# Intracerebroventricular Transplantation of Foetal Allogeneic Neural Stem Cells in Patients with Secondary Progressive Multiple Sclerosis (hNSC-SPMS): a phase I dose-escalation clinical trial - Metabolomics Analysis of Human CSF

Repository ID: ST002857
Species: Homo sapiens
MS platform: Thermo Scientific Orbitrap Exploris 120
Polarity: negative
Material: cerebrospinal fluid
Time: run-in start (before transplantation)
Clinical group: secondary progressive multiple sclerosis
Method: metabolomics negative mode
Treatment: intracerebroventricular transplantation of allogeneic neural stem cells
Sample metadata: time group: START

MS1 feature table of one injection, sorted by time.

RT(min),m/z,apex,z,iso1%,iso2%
2.39,845.6365,1.4e5,-,-,-
2.39,224.8035,1.3e5,-,-,-
2.39,539.3264,1.3e5,-,-,-
2.39,163.0401,9.9e4,-,-,-
2.40,407.2570,1.1e6,-,-,-
2.40,115.0037,1.9e5,-,-,-
2.40,118.9183,1.2e5,-,-,-
2.41,503.0653,1.5e6,-,-,-
2.41,433.0665,1.4e6,-,-,-
2.41,523.1165,1.2e6,-,-,-
2.41,228.9661,1.2e6,-,-,-
2.41,302.0051,9.7e5,-,-,-
2.41,445.0847,9.7e5,1,25,-
2.41,509.1008,8.5e5,-,-,-
2.41,303.0025,5.0e5,-,-,-
2.41,581.1041,1.2e6,1,50,31
2.41,539.0935,1.1e6,1,43,29
2.41,437.0250,9.5e5,1,33,-
2.41,531.0466,6.9e5,1,31,-
2.41,74.9907,6.2e5,-,-,-
2.41,662.0560,5.9e5,1,50,-
2.41,232.9247,4.3e5,-,-,-
2.41,467.0541,3.2e5,-,-,-
2.41,364.9853,2.7e5,-,-,-
2.41,405.3042,1.4e5,-,-,-
2.42,387.0609,3.7e5,-,-,-
2.42,466.0899,3.3e5,-,-,-
2.42,661.0251,3.0e5,-,-,-
2.42,726.1784,2.7e5,-,-,-
2.42,525.0414,1.7e5,-,-,-
2.42,629.1251,1.6e5,-,-,-
2.42,167.0475,1.4e5,-,-,-
2.42,470.2863,1.1e5,-,-,-
2.42,743.1936,1.5e6,1,54,52
2.42,92.0216,1.1e6,-,-,-
2.42,317.0724,9.4e5,-,-,-
2.42,300.0436,4.7e5,-,-,-
2.42,583.0292,4.1e5,-,-,-
2.42,225.0319,2.9e5,-,-,-
2.42,656.0690,2.7e5,-,-,-
2.42,534.3544,2.5e5,-,-,-
2.42,269.2123,2.3e5,-,-,-
2.42,653.0864,2.3e5,-,-,-
2.42,797.1264,1.6e5,-,-,-
2.42,167.0201,1.5e5,-,-,-
2.43,126.9050,6.9e5,-,-,-
2.43,136.8631,6.0e5,-,-,-
2.43,167.0397,5.8e5,-,-,-
2.43,165.0194,4.4e5,-,-,-
2.43,506.0519,2.4e5,-,-,-
2.43,549.2900,2.1e5,-,-,-
2.43,773.2044,1.7e5,-,-,-
2.43,250.1449,1.2e6,-,-,-
2.43,205.1598,1.0e6,-,-,-
2.43,745.1182,7.8e5,1,56,45
2.43,434.3205,5.6e5,-,-,-
2.43,93.0013,4.3e5,-,-,-
2.44,298.0508,1.0e6,-,-,-
2.44,241.0390,6.5e5,-,-,-
2.44,300.0259,5.3e5,-,-,-
2.44,726.1422,5.1e5,-,-,-
2.44,639.0320,5.0e5,1,33,-
2.44,465.3074,4.8e5,-,-,-
2.44,242.0598,4.4e5,-,-,-
2.44,593.3731,3.8e5,-,-,-
2.44,655.0683,3.5e5,-,-,-
2.44,660.0273,3.3e5,-,-,-
2.44,419.3016,3.2e5,-,-,-
2.44,751.1640,3.1e5,-,-,-
2.44,781.0950,2.8e5,1,80,93
2.44,226.0249,2.5e5,-,-,-
2.44,748.1173,2.0e5,-,-,-
2.44,581.0485,1.8e5,-,-,-
2.44,779.5169,1.6e5,-,-,-
2.44,551.3625,1.2e5,-,-,-
2.44,955.1225,1.1e5,-,-,-
2.44,600.1114,7.4e5,-,-,-
2.44,437.0250,7.3e5,-,-,-
2.44,243.0534,2.5e5,-,-,-
2.44,727.1790,1.6e5,-,-,-
2.44,471.2637,1.5e5,-,-,-
2.44,155.8741,1.2e5,-,-,-
2.45,421.3091,8.7e5,1,22,32
2.45,672.0995,1.3e5,-,-,-
2.45,599.0771,1.3e5,-,-,-
2.45,215.0329,1.3e5,-,-,-
2.45,433.0664,1.4e6,-,-,-
2.45,731.0666,1.1e6,1,60,44
2.45,151.0065,1.1e6,-,-,-
2.45,523.0623,1.1e6,1,50,29
2.45,228.9661,9.1e5,-,-,-
2.45,523.1165,8.5e5,1,42,-
2.45,575.0873,7.7e5,1,31,-
2.45,302.0051,7.3e5,-,-,-
2.45,303.0026,6.3e5,-,-,-
2.45,503.0653,6.2e5,-,-,-
2.45,445.0846,6.0e5,1,37,-
2.45,509.1006,5.1e5,-,-,-
2.45,857.0930,4.6e5,1,71,68
2.45,597.0811,4.1e5,-,-,-
2.45,589.3360,2.3e5,-,-,-
2.45,583.0837,1.9e5,-,-,-
2.45,953.1213,1.9e5,-,-,-
2.45,537.1143,1.2e5,-,-,-
2.45,426.1867,1.2e5,-,-,-
2.46,505.0516,6.0e5,-,-,-
2.46,417.2857,3.6e5,-,-,-
2.46,433.0120,3.4e5,-,-,-
2.46,87.0088,2.3e5,-,-,-
2.46,821.1164,2.2e5,-,-,-
2.46,822.1169,2.0e5,-,-,-
2.46,884.1116,1.4e5,-,-,-
2.46,351.0521,1.2e5,-,-,-
2.46,614.3582,1.2e5,-,-,-
2.46,277.1844,1.1e5,-,-,-
2.46,607.4432,7.4e5,-,-,-
2.46,281.1735,4.3e5,-,-,-
2.46,673.5628,4.0e5,-,-,-
2.46,169.8336,2.1e5,-,-,-
2.46,395.2440,2.0e5,-,-,-
2.46,158.8710,1.4e5,-,-,-
2.46,129.0557,1.4e5,-,-,-
2.46,943.1841,1.3e5,-,-,-
2.46,888.6242,3.2e5,1,50,-
2.46,248.5817,1.2e5,-,-,-
2.46,933.1292,1.1e5,-,-,-
2.47,299.2592,7.8e5,1,26,-
2.47,349.0552,2.5e5,-,-,-
2.47,391.2887,1.1e5,-,-,-
2.47,523.1165,4.0e5,-,-,-
2.47,371.0658,3.7e5,1,23,-
2.47,431.0327,2.9e5,1,34,33
2.47,307.1944,2.0e5,-,-,-
2.47,167.8367,1.9e5,-,-,-
2.47,93.0206,1.3e5,-,-,-
2.47,857.5186,1.3e5,1,56,-
2.47,256.8464,1.1e5,-,-,-
2.47,401.1407,1.1e5,-,-,-
2.47,881.0827,1.0e5,-,-,-
2.47,897.1538,9.9e4,-,-,-
2.47,171.1027,9.4e4,-,-,-
2.47,537.3837,9.1e4,-,-,-
2.47,367.2221,8.8e4,-,-,-
2.47,946.1823,8.7e4,-,-,-
2.47,118.9695,8.4e4,-,-,-
2.47,451.2914,8.0e4,-,-,-
2.48,427.0673,7.1e5,1,24,-
2.48,450.0929,6.8e5,1,26,18
2.48,316.0568,5.0e5,-,-,-
2.48,375.0246,4.0e5,1,28,-
2.48,785.0544,2.9e5,1,68,-
2.48,301.0411,2.6e5,-,-,-
2.48,317.0547,2.6e5,-,-,-
2.48,306.1967,2.2e5,-,-,-
2.48,775.2010,2.1e5,-,-,-
2.48,660.0271,1.8e5,-,-,-
2.48,521.1372,1.5e5,-,-,-
2.48,127.8973,1.5e5,-,-,-
2.48,812.0732,1.3e5,-,-,-
2.48,661.0248,1.3e5,-,-,-
2.48,535.4024,1.1e5,-,-,-
2.48,477.1285,1.1e5,-,-,-
2.48,819.1373,1.0e5,-,-,-
2.48,115.0401,8.2e4,-,-,-
2.48,779.5705,7.2e4,-,-,-
2.48,509.0101,6.8e4,-,-,-
2.48,357.0683,2.8e5,-,-,-
2.49,463.1129,2.1e5,-,-,-
2.49,161.9136,1.3e5,-,-,-
2.49,693.3021,7.2e4,-,-,-
2.49,271.2278,3.5e5,-,-,-
2.49,226.0073,2.8e5,-,-,-
2.49,269.2122,2.0e5,-,-,-
2.49,293.1793,1.4e5,-,-,-
2.49,649.0522,1.3e5,-,-,-
2.49,467.1233,1.1e5,-,-,-
2.49,221.8005,9.1e4,-,-,-
2.49,94.9251,8.3e4,-,-,-
2.49,71.0139,7.5e4,-,-,-
2.50,92.9280,1.1e5,-,-,-
2.50,549.2899,9.9e4,-,-,-
2.50,485.2709,9.7e4,-,-,-
2.50,653.4588,7.9e4,-,-,-
2.50,612.3308,7.6e4,-,-,-
2.50,261.9846,7.6e4,-,-,-
2.50,405.2859,7.3e4,-,-,-
2.50,341.1740,1.2e6,1,12,39
2.50,645.1304,1.1e6,1,58,66
2.50,265.1480,6.2e5,1,14,-
2.50,417.3406,6.2e5,1,27,-
2.50,510.0597,5.7e5,1,31,25
2.50,445.0847,5.3e5,-,-,-
2.50,327.0942,4.7e5,-,-,-
2.50,351.2028,4.6e5,1,15,-
2.50,487.0337,3.2e5,1,28,-
2.50,579.1247,2.9e5,-,-,-
2.50,312.1721,2.5e5,-,-,-
2.50,580.1255,2.0e5,-,-,-
2.50,329.2882,1.5e5,-,-,-
2.50,135.8948,1.2e5,-,-,-
2.50,156.9123,1.2e5,-,-,-
2.50,426.1870,1.1e5,-,-,-
2.50,171.1391,1.0e5,-,-,-
2.50,126.9359,9.9e4,-,-,-
2.50,571.1116,9.5e4,-,-,-
2.50,403.3247,8.7e4,-,-,-
2.50,418.3255,8.6e4,-,-,-
2.50,135.0425,7.3e4,-,-,-
2.50,285.0831,7.3e4,-,-,-
2.50,537.0956,6.9e4,-,-,-
2.50,128.9330,6.7e4,-,-,-
2.50,523.0621,9.6e5,1,45,26
2.50,357.0138,9.1e5,1,19,16
2.50,559.0387,8.6e5,1,42,63
2.50,493.0695,7.8e5,1,36,25
2.50,255.2330,7.4e5,1,18,-
2.50,221.1214,3.4e5,-,-,-
2.50,723.1082,2.7e5,1,63,61
2.50,586.0576,2.3e5,1,40,-
2.50,512.3619,2.1e5,-,-,-
2.50,588.3418,1.8e5,-,-,-
2.50,366.2175,1.7e5,-,-,-
2.50,672.1492,1.6e5,1,52,47
2.50,613.0755,1.5e5,-,-,-
2.50,526.2029,1.3e5,-,-,-
2.50,469.2926,1.2e5,-,-,-
2.50,372.2940,1.1e5,-,-,-
2.50,411.1698,1.1e5,-,-,-
2.50,281.2487,1.0e5,-,-,-
2.50,149.0608,9.6e4,-,-,-
2.50,806.1045,9.3e4,-,-,-
2.50,732.1159,7.3e4,-,-,-
2.50,672.1188,7.1e4,-,-,-
2.50,223.0825,6.6e4,-,-,-
2.51,669.1205,3.2e5,1,57,-
2.51,259.1191,3.0e5,-,-,-
2.51,277.1297,2.6e5,-,-,-
2.51,451.0573,2.0e5,-,-,-
2.51,275.0364,2.0e5,-,-,-
2.51,341.2696,1.7e5,-,-,-
2.51,537.1144,1.1e5,-,-,-
2.51,277.0334,1.0e5,-,-,-
2.51,201.9061,9.9e4,-,-,-
2.51,255.0877,9.6e4,-,-,-
2.51,709.0557,9.2e4,-,-,-
2.51,201.9574,7.6e4,-,-,-
2.51,263.2017,7.7e5,-,-,-
2.51,555.4815,6.4e5,1,49,-
2.51,633.0574,2.8e5,-,-,-
2.51,633.4588,2.6e5,-,-,-
2.51,593.4973,2.3e5,-,-,-
2.51,385.1461,2.1e5,-,-,-
2.51,705.0970,2.0e5,1,47,75
2.51,634.0578,1.9e5,-,-,-
2.51,307.1893,1.9e5,-,-,-
2.51,699.5783,1.5e5,-,-,-
2.51,600.1102,1.5e5,-,-,-
2.51,299.2017,1.5e5,-,-,-
2.51,531.3905,1.1e5,-,-,-
2.51,945.1824,1.1e5,-,-,-
2.51,601.1097,1.0e5,-,-,-
2.51,342.1726,8.8e4,-,-,-
2.51,393.2960,8.1e4,-,-,-
2.52,597.0811,4.2e5,1,55,28
2.52,574.0912,1.3e5,-,-,-
2.52,387.2935,9.3e4,-,-,-
2.52,194.9058,6.9e4,-,-,-
2.52,368.2657,2.3e5,-,-,-
2.52,133.9918,7.2e4,-,-,-
2.53,174.8871,9.7e4,-,-,-
2.53,347.2439,8.2e5,1,22,-
2.53,157.1234,1.3e5,-,-,-
2.54,575.0703,1.3e6,1,35,47
2.54,659.0815,7.2e5,1,48,34
2.54,662.0559,5.8e5,1,47,45
2.54,602.0891,5.3e5,-,-,-
2.54,716.9960,3.0e5,1,49,50
2.54,536.3808,2.5e5,-,-,-
2.54,657.0296,1.9e5,-,-,-
2.54,509.0103,1.6e5,-,-,-
2.54,645.0657,1.6e5,-,-,-
2.54,579.0672,1.6e5,-,-,-
2.54,114.9362,8.1e4,-,-,-
2.54,213.1860,1.3e6,1,12,-
2.54,557.0596,9.3e5,1,42,58
2.54,567.0883,7.1e5,-,-,-
2.54,315.0578,5.0e5,-,-,-
2.54,449.1149,4.8e5,-,-,-
2.54,543.4816,3.6e5,1,36,-
2.54,761.3281,1.9e5,-,-,-
2.54,309.1742,1.2e5,-,-,-
2.55,112.9880,6.1e5,-,-,-
2.55,659.0270,5.5e5,1,41,27
2.55,392.3095,3.8e5,-,-,-
2.55,575.1748,3.5e5,-,-,-
2.55,417.3221,2.0e5,-,-,-
2.55,702.5969,1.5e5,-,-,-
2.55,527.2534,1.4e5,-,-,-
2.55,669.2985,1.4e5,1,46,-
2.55,596.1023,1.2e5,-,-,-
2.55,535.4128,1.2e5,-,-,-
2.55,297.2800,8.1e4,-,-,-
2.55,110.9758,7.5e4,-,-,-
2.55,510.0598,8.5e5,1,44,19
2.55,651.0859,6.0e5,1,50,-
2.55,487.0341,5.7e5,-,-,-
2.55,525.0585,5.3e5,1,29,-
2.55,650.0893,4.8e5,-,-,-
2.55,785.0534,3.4e5,1,58,73
2.55,227.0045,2.8e5,-,-,-
2.55,676.1076,2.3e5,-,-,-
2.55,723.1075,2.0e5,-,-,-
2.55,451.0569,1.7e5,-,-,-
2.55,490.0697,1.3e5,-,-,-
2.55,597.0985,9.2e4,-,-,-
2.55,134.0472,7.3e4,-,-,-
2.55,226.0071,3.2e5,-,-,-
2.55,93.0207,1.3e5,-,-,-
2.56,671.0451,5.9e5,-,-,-
2.56,731.0666,3.6e5,1,49,-
2.56,391.0195,1.2e6,-,-,-
2.56,553.1090,9.2e5,-,-,-
2.56,136.8632,4.6e5,-,-,-
2.57,725.0868,1.4e6,1,54,85
2.57,226.0615,1.2e6,-,-,-
2.57,150.0092,1.1e6,-,-,-
2.57,91.0211,7.5e5,-,-,-
2.57,285.0652,7.3e5,-,-,-
2.57,299.0988,7.0e5,-,-,-
2.57,89.0244,6.8e5,-,-,-
2.57,211.0464,6.2e5,-,-,-
2.57,433.0664,5.7e5,-,-,-
2.57,74.9900,5.3e5,-,-,-
2.57,359.0475,5.2e5,-,-,-
2.57,673.0970,4.5e5,-,-,-
2.57,74.9908,4.4e5,-,-,-
2.57,932.1309,3.7e5,-,-,-
2.57,465.3073,3.5e5,-,-,-
2.57,611.3839,3.1e5,-,-,-
2.57,99.9257,2.7e5,-,-,-
2.57,112.9992,1.6e5,-,-,-
2.57,227.0218,8.9e5,-,-,-
2.57,126.9647,7.6e5,-,-,-
2.57,126.9050,7.1e5,-,-,-
2.57,300.0258,6.9e5,-,-,-
2.57,301.0233,5.1e5,-,-,-
2.57,159.9393,3.9e5,-,-,-
2.57,242.0383,3.8e5,-,-,-
2.57,367.2154,3.3e5,-,-,-
2.58,340.2034,1.8e5,-,-,-
2.58,779.5721,1.8e5,-,-,-
2.58,869.1658,1.4e6,1,89,89
2.58,543.4813,8.0e5,-,-,-
2.58,297.2435,5.6e5,-,-,-
2.58,701.5939,4.6e5,-,-,-
2.58,672.1000,3.6e5,-,-,-
2.58,805.1045,3.0e5,-,-,-
2.58,433.0122,2.8e5,-,-,-
2.58,954.1233,2.2e5,-,-,-
2.58,172.9580,2.0e5,-,-,-
2.58,933.1294,1.9e5,-,-,-
2.59,895.1543,1.2e6,1,51,33
2.59,325.1844,1.1e6,-,-,-
2.59,894.1565,1.1e6,-,-,-
2.59,676.1079,9.6e5,-,-,-
2.59,255.2330,8.2e5,-,-,-
2.59,587.3394,7.7e5,1,50,48
2.59,595.1017,7.3e5,1,48,-
2.59,533.3519,7.0e5,-,-,-
2.59,896.1846,6.0e5,1,65,82
2.59,929.1327,4.5e5,1,87,108
2.59,441.2628,4.0e5,-,-,-
2.59,611.3296,3.8e5,-,-,-
2.59,945.1820,3.7e5,-,-,-
2.59,677.5497,3.4e5,-,-,-
2.59,275.0543,3.4e5,-,-,-
2.59,617.4822,3.3e5,-,-,-
2.59,536.3808,3.2e5,-,-,-
2.59,467.2323,2.7e5,-,-,-
2.59,585.5284,2.7e5,-,-,-
2.59,344.2442,2.6e5,-,-,-
2.59,180.0336,2.2e5,-,-,-
2.59,281.2486,2.0e5,-,-,-
2.59,551.3630,1.9e5,-,-,-
2.59,163.0400,1.9e5,-,-,-
2.59,505.0514,1.9e5,-,-,-
2.59,645.1304,1.8e5,1,62,91
2.59,527.2534,1.7e5,-,-,-
2.59,594.3752,1.4e5,-,-,-
2.59,93.0201,1.4e5,-,-,-
2.59,535.4024,1.4e5,-,-,-
2.59,655.0685,1.0e5,-,-,-
2.59,136.8632,4.7e5,-,-,-
2.59,418.3440,1.8e5,-,-,-
2.59,82.9542,1.8e5,-,-,-
2.59,174.8871,1.4e5,-,-,-
2.59,392.3170,8.8e4,-,-,-
2.60,711.0536,1.1e5,-,-,-
2.60,167.0452,8.4e4,-,-,-
2.60,513.0876,9.1e5,1,39,50
